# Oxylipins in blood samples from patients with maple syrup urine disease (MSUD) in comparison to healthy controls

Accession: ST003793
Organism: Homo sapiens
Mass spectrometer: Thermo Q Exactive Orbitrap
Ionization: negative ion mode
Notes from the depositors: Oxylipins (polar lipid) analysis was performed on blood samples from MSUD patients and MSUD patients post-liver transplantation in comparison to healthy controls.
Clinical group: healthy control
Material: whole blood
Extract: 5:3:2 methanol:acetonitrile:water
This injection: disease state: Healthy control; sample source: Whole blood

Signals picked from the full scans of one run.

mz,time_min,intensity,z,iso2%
156.894,0.62,6.6e5,-,-
308.979,0.62,5.6e5,-,-
246.874,0.62,5.4e5,-,-
264.952,0.62,3.4e7,1,2
286.934,0.62,6.1e6,1,-
611.145,0.62,5.9e6,1,9
302.908,0.62,3.7e6,-,-
166.974,0.62,3.6e6,-,-
505.989,0.62,2.0e6,1,-
360.971,0.62,2.0e6,-,-
308.916,0.62,1.2e6,-,-
633.127,0.62,1.0e6,1,-
376.945,0.62,8.7e5,-,-
382.849,0.62,7.8e5,-,-
318.810,0.62,6.7e5,-,-
398.823,0.62,5.3e5,-,-
370.896,0.62,5.3e5,-,-
426.023,0.63,3.1e6,1,-
324.890,0.63,1.2e6,-,-
356.993,0.63,1.1e6,-,-
305.069,0.63,5.6e5,-,-
649.099,0.63,5.3e5,-,-
291.084,0.63,1.9e8,1,2
154.061,0.63,4.2e6,-,-
352.997,0.63,3.5e6,1,54
366.996,0.63,2.4e6,-,-
273.073,0.63,1.2e6,-,-
247.093,0.63,1.1e6,-,-
261.073,0.63,6.5e5,-,-
432.959,0.63,6.2e5,-,-
131.035,0.63,6.2e5,-,-
462.910,0.63,5.6e5,-,-
374.979,0.63,5.4e5,-,-
448.934,0.63,5.3e5,-,-
392.878,0.63,5.3e5,-,-
681.069,0.63,5.3e5,-,-
313.066,0.64,3.1e7,1,2
329.040,0.64,1.8e7,1,7
351.022,0.64,1.2e7,1,7
335.048,0.64,9.9e6,1,-
